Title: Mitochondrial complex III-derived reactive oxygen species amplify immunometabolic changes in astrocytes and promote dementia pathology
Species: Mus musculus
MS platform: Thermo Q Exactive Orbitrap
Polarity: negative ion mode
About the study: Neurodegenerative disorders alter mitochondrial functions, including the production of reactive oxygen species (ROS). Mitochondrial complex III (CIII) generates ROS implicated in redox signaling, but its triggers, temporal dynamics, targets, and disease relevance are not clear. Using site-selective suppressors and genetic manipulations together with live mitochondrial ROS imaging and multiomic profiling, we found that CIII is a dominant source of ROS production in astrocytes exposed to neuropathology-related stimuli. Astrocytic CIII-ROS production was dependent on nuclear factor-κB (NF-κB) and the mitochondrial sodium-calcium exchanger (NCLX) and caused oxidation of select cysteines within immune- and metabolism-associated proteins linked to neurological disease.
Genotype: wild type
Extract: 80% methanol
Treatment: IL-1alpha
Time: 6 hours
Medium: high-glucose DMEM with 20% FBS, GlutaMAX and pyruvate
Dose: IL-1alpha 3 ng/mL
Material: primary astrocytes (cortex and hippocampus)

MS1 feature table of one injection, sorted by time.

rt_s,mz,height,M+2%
798,149.009,3.2e5,-
798,141.264,6.8e4,-
798,149.024,4.1e4,-
798,150.056,4.0e4,-
798,204.026,3.8e4,-
799,565.001,1.2e5,-
799,587.030,7.0e4,-
799,655.469,5.8e4,-
799,782.982,4.8e4,-
799,270.002,3.9e4,-
799,171.041,3.5e4,-
799,163.051,3.4e4,-
799,197.056,3.3e4,-
799,116.972,3.2e4,-
801,745.893,1.3e5,-
801,663.024,1.1e5,-
801,704.456,5.7e4,-
801,264.952,5.3e4,-
801,358.948,4.7e4,-
801,194.954,4.2e4,-
801,606.480,4.1e4,-
801,106.041,3.6e4,-
801,155.035,2.7e4,-
801,176.943,2.7e4,-
802,165.019,1.7e5,-
802,685.007,1.1e5,-
802,454.976,9.0e4,-
802,165.030,4.3e4,-
802,130.014,4.0e4,-
802,142.026,3.9e4,-
802,648.918,3.9e4,-
802,416.966,3.1e4,-
802,481.404,2.7e4,-
802,753.443,2.6e4,-
803,171.066,7.0e4,-
803,414.868,3.3e4,-
803,140.072,3.2e4,-
803,181.062,3.1e4,-
803,180.030,2.6e4,-
804,126.031,1.1e5,-
804,307.151,6.6e4,-
804,121.040,3.5e4,-
804,103.004,2.8e4,-
805,500.972,1.9e5,-
805,95.976,1.6e5,-
805,190.018,8.4e4,-
805,354.838,7.3e4,-
805,179.046,4.9e4,-
805,610.798,4.8e4,-
805,485.101,4.1e4,-
805,128.030,3.1e4,-
805,172.025,2.8e4,-
805,488.877,2.7e4,-
807,742.068,1.6e5,-
807,352.890,1.2e5,-
807,214.036,8.2e4,-
807,421.425,4.5e4,-
807,840.044,4.1e4,-
807,484.985,3.2e4,-
807,172.061,3.1e4,-
807,398.885,2.8e4,-
807,608.836,2.7e4,-
807,262.057,2.4e4,-
807,183.041,2.2e4,-
808,512.822,2.2e5,-
808,414.846,2.1e5,-
808,142.998,2.1e5,-
808,194.955,7.1e4,-
808,137.940,6.6e4,-
808,275.088,6.3e4,-
808,200.986,5.7e4,-
808,287.995,5.3e4,-
808,98.001,4.0e4,-
808,143.046,3.5e4,-
808,166.014,3.2e4,-
808,628.370,3.1e4,-
808,133.041,2.7e4,-
808,128.040,2.6e4,-
809,236.903,2.7e5,-
809,99.009,2.3e5,-
809,193.953,2.1e5,-
809,194.939,9.1e4,-
809,232.046,6.4e4,-
809,300.942,5.1e4,-
809,256.917,3.6e4,-
809,632.780,3.4e4,-
809,162.041,2.9e4,-
809,199.007,2.9e4,-
811,135.945,1.9e5,-
811,173.009,5.7e4,-
811,344.038,4.3e4,-
811,140.012,3.7e4,-
811,176.928,3.6e4,-
811,198.959,3.1e4,-
811,130.957,2.4e4,-
811,173.045,2.4e4,-
811,196.061,2.4e4,-
812,255.912,7.8e4,-
812,458.852,6.2e4,-
812,474.812,4.4e4,-
812,643.116,3.7e4,-
812,242.080,3.6e4,-
813,228.051,7.7e4,-
813,156.001,7.7e4,-
813,256.910,5.5e4,-
813,378.886,5.0e4,-
813,108.045,4.3e4,-
813,428.856,4.2e4,-
813,414.858,3.7e4,-
813,195.950,3.6e4,-
813,436.827,3.4e4,-
813,315.879,3.4e4,-
813,128.040,2.9e4,-
813,179.035,2.7e4,-
814,434.864,1.3e5,-
814,432.856,7.9e4,-
814,510.859,7.3e4,-
814,534.803,5.8e4,-
814,296.869,3.9e4,-
814,154.999,3.4e4,-
814,194.958,3.1e4,-
816,273.013,2.3e5,-
816,394.846,1.5e5,-
816,182.997,1.4e5,-
816,510.843,1.2e5,-
816,369.976,9.1e4,-
816,330.879,5.3e4,-
816,625.186,5.0e4,-
816,200.056,4.0e4,-
816,332.980,3.9e4,-
816,370.989,3.8e4,-
816,630.816,3.2e4,-
816,179.020,3.0e4,-
816,296.894,2.9e4,-
816,140.072,2.9e4,-
816,181.025,2.7e4,-
816,315.893,2.2e4,-
817,272.000,2.9e5,-
817,532.842,7.4e4,-
817,194.956,7.1e4,-
817,413.870,5.2e4,-
817,272.019,4.1e4,-
817,332.890,3.6e4,-
817,476.958,3.1e4,-
817,416.966,2.9e4,-
817,150.002,2.9e4,-
817,134.024,2.8e4,-
817,96.995,2.7e4,-
817,456.833,2.7e4,-
818,532.825,1.0e5,-
818,157.025,3.7e4,-
818,271.930,3.6e4,-
818,196.903,2.7e4,-
818,312.891,2.4e4,-
819,261.026,3.3e4,-
819,159.965,3.0e4,-
819,456.847,2.8e4,-
819,92.025,2.6e4,-
819,316.890,2.6e4,-
819,374.847,2.5e4,-
821,261.072,6.7e4,-
821,445.016,6.0e4,-
821,361.029,5.9e4,-
821,552.802,4.3e4,-
821,403.014,2.9e4,-
821,169.098,2.5e4,-
822,342.929,2.9e5,-
822,98.967,9.5e4,-
822,404.053,7.3e4,-
822,184.975,7.0e4,-
822,268.031,2.8e4,-
822,121.040,2.7e4,-
822,135.020,2.7e4,-
822,162.031,2.6e4,-
823,116.983,3.2e4,-
823,134.036,2.7e4,-
823,215.033,2.3e4,-
824,402.010,3.2e5,-
824,158.082,1.2e5,-
824,338.066,8.2e4,-
824,317.099,5.2e4,-
824,499.987,3.5e4,-
824,554.809,2.9e4,-
824,114.028,2.8e4,-
824,185.057,2.4e4,-
824,132.868,2.4e4,-
826,306.067,1.8e5,-
826,205.035,1.4e5,-
826,829.080,6.9e4,-
826,586.059,5.3e4,-
826,114.936,4.6e4,-
826,247.166,2.9e4,-
826,229.046,2.4e4,-
827,709.121,3.4e5,14
827,731.104,1.0e5,-
827,432.054,8.6e4,-
827,807.098,5.7e4,-
827,374.555,5.3e4,-
827,188.056,3.7e4,-
827,927.054,3.3e4,-
827,110.036,3.1e4,-
827,127.076,2.2e4,-
828,190.035,2.4e5,-
828,633.127,1.4e5,-
828,284.967,5.6e4,-
828,213.007,4.4e4,-
828,133.041,3.0e4,-
830,154.975,7.0e4,-
830,247.057,5.5e4,-
830,165.067,3.9e4,-
831,306.908,3.2e5,-
831,500.883,5.4e4,-
831,325.071,5.4e4,-
831,287.963,4.2e4,-
831,121.040,3.6e4,-
831,174.041,2.8e4,-
832,284.911,3.4e5,-
832,340.940,1.6e5,-
832,281.969,1.4e5,-
832,404.885,1.2e5,-
832,394.924,1.1e5,-
832,402.896,7.5e4,-
832,206.967,7.4e4,-
832,290.948,6.3e4,-
832,368.925,4.2e4,-
832,507.140,4.1e4,-
832,340.967,3.0e4,-
832,145.025,2.6e4,-
832,376.010,2.5e4,-
832,134.025,2.3e4,-
833,118.998,9.2e4,-
833,445.004,4.0e4,-
833,285.910,3.6e4,-
833,412.934,3.5e4,-
833,266.976,3.4e4,-
833,194.955,3.1e4,-
833,128.040,2.6e4,-
835,380.939,1.6e5,-
835,288.959,1.5e5,-
835,304.944,1.3e5,-
835,261.007,1.2e5,-
835,402.921,1.2e5,-
835,184.979,1.0e5,-
835,282.954,7.4e4,-
835,378.964,4.7e4,-
835,304.932,3.8e4,-
835,402.908,3.8e4,-
835,502.861,3.5e4,-
835,522.866,2.5e4,-
836,149.009,1.9e5,-
836,554.123,5.1e4,-
836,339.086,3.5e4,-
836,500.899,3.2e4,-
837,274.872,2.6e5,-
837,219.562,1.8e5,-
837,151.051,6.1e4,-
837,366.936,5.9e4,-
837,306.999,3.1e4,-
838,489.076,8.2e4,-
838,626.125,5.0e4,-
838,114.936,4.5e4,-
838,178.044,3.2e4,-
838,121.040,2.7e4,-
840,440.132,1.5e5,-
840,476.821,2.9e4,-
840,436.827,2.6e4,-
840,136.048,2.3e4,-
841,303.083,3.0e5,-
841,236.023,1.6e5,-
841,538.109,7.9e4,-
841,454.838,7.5e4,-
841,352.849,5.6e4,-
841,410.880,4.7e4,-
841,239.982,3.5e4,-
841,275.088,3.3e4,-
841,308.057,3.2e4,-
841,148.040,2.3e4,-
842,401.060,1.9e5,-
842,275.872,5.3e4,-
842,335.879,2.3e4,-
844,285.073,5.3e4,-
844,232.046,4.8e4,-
844,253.924,2.3e4,-
845,209.030,9.5e4,-
845,154.928,8.2e4,-
845,156.925,2.6e4,-
845,128.040,2.3e4,-
845,472.836,2.3e4,-
846,588.074,1.1e5,-
846,195.906,1.1e5,-
846,298.931,8.0e4,-
846,242.007,6.9e4,-
846,200.943,4.5e4,-
846,374.913,4.2e4,-
846,358.887,2.6e4,-
846,128.031,2.4e4,-
846,169.098,2.3e4,-
848,314.880,3.4e5,-
848,640.140,2.2e5,-
848,396.895,7.9e4,-
848,165.040,6.4e4,-
848,374.846,5.2e4,-
848,296.869,4.2e4,-
848,456.847,4.0e4,-
848,392.857,2.7e4,-
848,238.910,2.5e4,-
849,252.924,2.4e5,-
849,175.998,8.9e4,-
849,356.861,7.0e4,-
849,175.946,5.7e4,-
849,272.924,5.0e4,-
849,456.832,4.7e4,-
849,570.941,4.2e4,-
849,269.941,2.9e4,-
849,494.818,2.6e4,-
849,315.893,2.3e4,-
850,276.937,2.0e5,18
850,450.981,1.1e5,-
850,208.934,8.4e4,-
850,312.891,6.4e4,-
850,330.901,5.2e4,-
850,332.890,4.8e4,-
850,176.944,4.5e4,-
850,258.926,4.0e4,-
850,315.879,3.9e4,-
850,374.986,3.4e4,-
850,472.963,3.4e4,-
850,554.810,3.2e4,-
850,194.956,3.0e4,-
850,418.878,3.0e4,-
850,196.903,3.0e4,-
850,181.947,2.8e4,-
850,475.060,2.7e4,-
851,198.918,1.7e5,-
851,261.073,1.5e5,-
851,434.851,1.4e5,-
851,234.913,1.3e5,-
851,271.057,1.1e5,-
851,387.045,9.1e4,-
851,298.919,7.4e4,-
851,280.909,4.9e4,-
851,276.895,4.3e4,-
851,210.931,3.7e4,-
851,316.890,3.2e4,-
851,228.981,3.0e4,-
851,178.051,2.6e4,-
851,273.883,2.6e4,-
853,336.887,1.5e5,-
853,260.963,8.0e4,-
853,260.975,7.6e4,-
853,232.902,4.3e4,-
853,192.911,3.5e4,-
853,358.940,3.1e4,-
853,325.071,3.1e4,-
853,320.984,2.7e4,-
853,408.891,2.7e4,-
854,272.883,8.7e4,-
854,535.084,7.1e4,-
854,345.033,3.6e4,-
854,100.986,2.7e4,-
854,342.966,2.5e4,-
855,247.057,2.5e5,-
855,205.035,1.2e5,-
855,186.965,1.0e5,-
855,457.050,7.9e4,-
855,228.921,7.1e4,-
855,229.046,7.0e4,-
855,139.040,3.9e4,-
855,198.959,3.0e4,-
855,128.040,2.4e4,-
857,264.951,3.2e5,-
857,352.968,1.8e5,-
857,322.929,1.6e5,-
857,384.885,4.9e4,-
857,156.936,4.8e4,-
857,166.967,3.8e4,-
857,400.906,2.7e4,-
857,220.970,2.6e4,-
858,263.958,5.5e4,-
858,124.051,5.0e4,-
858,210.972,3.7e4,-
858,149.036,2.9e4,-
858,246.949,2.8e4,-
859,387.034,6.4e4,-
859,138.980,5.0e4,-
859,286.934,4.3e4,-
859,288.949,3.7e4,-
859,245.951,3.6e4,-
859,188.957,2.5e4,-
859,131.091,2.4e4,-
859,166.014,2.3e4,-
859,145.087,2.2e4,-
861,504.944,5.0e4,-
861,344.877,3.3e4,-
861,256.970,2.9e4,-
862,300.950,2.1e5,-
862,314.894,1.7e5,-
862,148.964,1.4e5,-
862,394.924,1.2e5,-
862,246.941,8.5e4,-
